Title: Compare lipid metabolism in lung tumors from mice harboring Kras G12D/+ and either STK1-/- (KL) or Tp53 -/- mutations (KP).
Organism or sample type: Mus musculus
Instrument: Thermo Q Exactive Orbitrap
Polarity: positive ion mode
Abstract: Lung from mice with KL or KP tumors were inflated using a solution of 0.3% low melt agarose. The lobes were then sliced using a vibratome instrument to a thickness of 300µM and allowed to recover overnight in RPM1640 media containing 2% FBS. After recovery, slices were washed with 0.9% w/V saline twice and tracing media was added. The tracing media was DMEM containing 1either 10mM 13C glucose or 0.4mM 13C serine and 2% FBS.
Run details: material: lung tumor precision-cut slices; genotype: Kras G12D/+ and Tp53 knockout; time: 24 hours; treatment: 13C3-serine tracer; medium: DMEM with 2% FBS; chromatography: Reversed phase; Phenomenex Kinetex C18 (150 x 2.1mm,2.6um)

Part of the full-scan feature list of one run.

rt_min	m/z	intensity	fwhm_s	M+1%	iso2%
11.90	1504.076	1.6e6	5	123	-
11.91	1461.074	1.9e6	7	-	-
11.92	1481.079	3.9e6	5	-	-
11.92	772.529	3.1e6	8	-	-
11.92	1504.036	2.9e6	6	95	-
11.92	816.591	1.6e6	7	-	-
11.92	599.485	7.9e5	6	-	-
11.93	1506.087	1.7e6	9	-	-
11.93	763.585	1.1e6	5	-	-
11.93	1520.067	8.1e5	4	-	-
11.93	1454.061	7.2e5	6	-	-
11.94	1462.031	1.9e6	4	96	-
11.94	607.566	1.2e6	6	-	-
11.95	1472.067	3.5e6	6	80	-
11.95	1449.071	2.0e6	7	-	-
11.95	835.595	1.8e6	4	-	-
11.95	773.530	1.6e6	8	-	-
11.95	1407.064	1.4e6	3	-	-
11.95	1430.060	1.0e6	7	-	-
11.95	1438.081	8.4e5	5	-	-
11.96	599.503	7.0e6	7	39	-
11.96	575.504	7.0e6	6	42	-
11.96	648.496	3.9e6	5	45	-
11.96	710.513	3.5e6	6	-	-
11.96	1424.107	2.2e6	7	62	-
11.96	1439.033	1.2e6	5	-	-
11.96	882.602	1.2e6	5	-	-
11.96	818.625	9.4e5	5	-	-
11.97	1432.037	6.4e6	4	77	45
11.97	842.627	3.2e6	5	48	-
11.97	738.506	3.1e6	5	58	-
11.97	1572.100	1.9e6	8	54	-
11.97	1507.094	1.6e6	5	-	-
11.97	796.525	9.5e5	6	-	-
11.97	678.508	8.2e5	6	-	-
11.97	1448.067	2.7e6	6	-	-
11.97	754.575	2.6e6	6	-	-
11.97	1509.163	2.1e6	6	100	52
11.97	897.774	1.3e6	9	-	-
11.97	800.580	1.1e6	6	-	-
11.97	812.616	7.2e5	7	-	-
11.98	1549.102	5.3e6	6	-	-
11.98	762.504	2.4e6	7	66	-
11.98	1615.152	2.1e6	6	-	-
11.98	995.743	1.8e6	5	-	-
11.98	711.515	1.8e6	7	-	-
11.98	743.608	1.8e6	4	-	-
11.98	1464.041	1.5e6	6	-	-
11.98	843.586	1.5e6	7	-	-
11.98	714.541	1.4e6	7	-	-
11.98	781.621	1.3e6	3	-	-
11.98	906.822	1.2e6	6	-	-
11.98	1462.081	1.2e6	10	116	-
11.98	976.825	1.1e6	8	-	-
11.98	531.463	1.1e6	7	-	-
11.98	686.512	1.0e6	6	-	-
11.99	1525.101	7.5e6	6	-	-
11.99	1528.129	4.8e6	6	-	-
11.99	1483.052	2.5e6	8	81	-
11.99	1486.085	1.7e6	5	68	-
11.99	1533.160	1.4e6	5	79	-
11.99	815.554	1.4e6	6	-	-
11.99	821.742	1.2e6	9	-	-
11.99	1530.051	9.6e5	8	-	-
11.99	731.579	9.6e5	4	-	-
11.99	771.573	8.8e5	5	-	-
12.00	1616.162	3.9e6	4	72	43
12.00	1554.148	3.3e6	5	105	59
12.00	698.512	3.0e6	6	52	-
12.00	1560.184	1.0e6	3	-	-
12.00	533.529	9.5e5	7	-	-
12.00	1578.144	7.1e5	4	-	-
12.01	768.590	3.3e6	5	44	-
12.01	1506.049	2.8e6	6	90	-
12.01	950.817	2.6e6	7	-	-
12.01	830.568	2.6e6	6	60	-
12.01	750.597	1.9e6	7	-	-
12.01	755.578	1.4e6	5	-	-
12.01	731.543	1.3e6	7	-	-
12.01	997.755	9.1e5	4	-	-
12.01	867.817	8.9e5	3	-	-
12.01	606.554	7.6e5	4	-	-
12.02	1526.106	4.3e6	6	-	-
12.02	704.523	4.1e6	7	58	-
12.02	812.543	3.8e6	8	-	-
12.02	859.653	3.4e6	6	66	-
12.02	974.818	3.2e6	8	-	-
12.02	1529.135	2.9e6	6	-	-
12.02	750.544	2.7e6	5	-	-
12.02	927.812	2.5e6	7	-	-
12.02	1574.115	2.4e6	4	63	-
12.02	788.598	2.2e6	6	-	-
12.02	814.560	1.6e6	7	56	-
12.02	836.544	1.5e6	7	-	-
12.02	730.575	1.4e6	5	-	-
12.02	650.512	1.4e6	4	-	-
12.02	523.601	1.1e6	8	-	-
12.02	700.528	1.0e6	5	-	-
12.02	926.809	8.9e5	5	-	-
12.02	839.553	8.7e5	5	-	-
12.02	577.520	8.3e5	5	-	-
12.02	816.574	8.1e5	7	-	-
12.03	1569.165	6.7e6	7	52	-
12.03	1550.110	4.1e6	6	96	74
12.03	862.786	3.0e6	6	-	-
12.03	859.604	2.8e6	6	-	-
12.03	1532.065	1.9e6	4	88	-
12.03	712.528	1.9e6	7	51	-
12.03	1432.074	1.7e6	5	-	-
12.03	816.996	1.6e6	4	50	-
12.03	1779.044	1.1e6	5	-	-
12.03	1454.110	7.2e5	3	-	-
12.04	1530.146	5.8e6	6	89	43
12.04	1777.036	2.4e6	5	-	-
12.04	601.520	2.3e6	5	-	-
12.04	625.519	2.2e6	5	42	-
12.04	1512.100	1.9e6	5	68	-
12.04	977.828	1.4e6	8	89	-
12.04	1536.182	1.2e6	5	69	-
12.04	868.643	8.5e5	3	-	-
12.04	778.575	7.5e5	4	-	-
12.04	955.834	7.5e5	4	-	-
12.04	534.533	6.8e5	6	-	-
12.04	889.022	5.4e6	4	82	-
12.04	512.198	5.2e6	5	29	-
12.04	906.791	5.0e6	8	76	-
12.04	719.606	4.4e6	4	44	17
12.04	920.770	3.3e6	6	52	-
12.04	815.993	3.2e6	4	70	-
12.04	865.796	3.1e6	6	51	-
12.04	1265.847	2.7e6	5	77	46
12.04	788.520	2.0e6	5	53	-
12.04	975.821	1.9e6	7	-	-
12.04	778.537	1.8e6	10	-	-
12.04	896.770	1.6e6	8	-	-
12.04	804.575	1.3e6	7	-	-
12.04	909.801	1.1e6	4	-	-
12.04	603.535	1.1e6	7	-	-
12.04	956.808	9.5e5	3	-	-
12.04	1441.047	7.1e5	7	-	-
12.05	1474.123	7.4e6	6	74	-
12.05	858.601	5.6e6	5	-	-
12.05	1477.140	3.0e6	7	-	-
12.05	522.597	3.0e6	6	-	-
12.05	1498.127	2.8e6	4	94	-
12.05	1462.124	2.6e6	4	108	75
12.05	1432.113	2.6e6	3	81	-
12.05	994.786	1.6e6	8	69	-
12.05	841.578	1.3e6	9	-	-
12.05	1456.077	1.3e6	5	-	-
12.05	971.790	1.2e6	3	-	-
12.05	860.607	1.2e6	5	-	-
12.05	928.816	1.2e6	7	-	-
12.05	1485.067	1.0e6	5	-	-
12.05	860.314	9.3e5	4	-	-
12.05	544.458	8.9e5	5	-	-
12.05	1423.095	8.4e5	4	-	-
12.06	714.619	3.9e6	5	54	-
12.06	657.235	3.6e6	4	22	-
12.06	1778.040	2.3e6	5	-	-
12.06	738.541	2.1e6	5	-	-
12.06	951.820	1.9e6	6	48	103
12.06	774.544	1.9e6	3	49	-
12.06	863.789	1.8e6	6	52	-
12.06	846.755	1.7e6	7	79	-
12.06	788.543	1.5e6	7	-	-
12.06	1630.980	1.4e6	4	109	55
12.06	780.590	1.3e6	4	-	-
12.06	970.786	1.3e6	5	-	-
12.06	1522.122	1.2e6	4	-	-
12.06	1536.139	1.2e6	2	-	-
12.06	816.555	1.2e6	4	-	-
12.06	762.528	1.1e6	8	-	-
12.06	902.030	1.0e6	3	-	-
12.06	602.523	9.5e5	5	-	-
12.06	1433.078	8.9e5	8	-	-
12.06	666.507	8.2e5	5	-	-
12.07	820.585	8.0e6	4	50	16
12.07	1548.141	2.6e6	3	81	-
12.07	774.592	1.9e6	3	-	-
12.07	755.541	1.6e6	4	-	-
12.07	974.751	1.4e6	4	90	-
12.07	752.558	1.2e6	4	-	-
12.07	1515.186	1.2e6	2	-	-
12.07	1426.119	1.2e6	8	-	-
12.07	696.495	9.8e5	3	-	-
12.07	1581.150	8.3e5	2	-	-
12.08	1480.132	6.9e6	5	79	41
12.08	1574.154	4.7e6	4	77	47
12.08	1571.173	1.6e6	6	-	-
12.08	1335.851	1.4e6	4	-	-
12.08	1533.110	1.3e6	5	-	-
12.08	807.638	9.0e5	3	-	-
12.09	1508.143	2.4e6	3	-	-
12.10	1476.097	6.6e6	5	84	-
12.10	1465.171	5.6e6	4	117	70
12.10	1408.075	4.2e6	5	107	70
12.10	728.604	1.5e6	4	-	-
12.11	1440.101	2.3e6	7	89	67
12.11	676.529	2.1e6	9	-	-
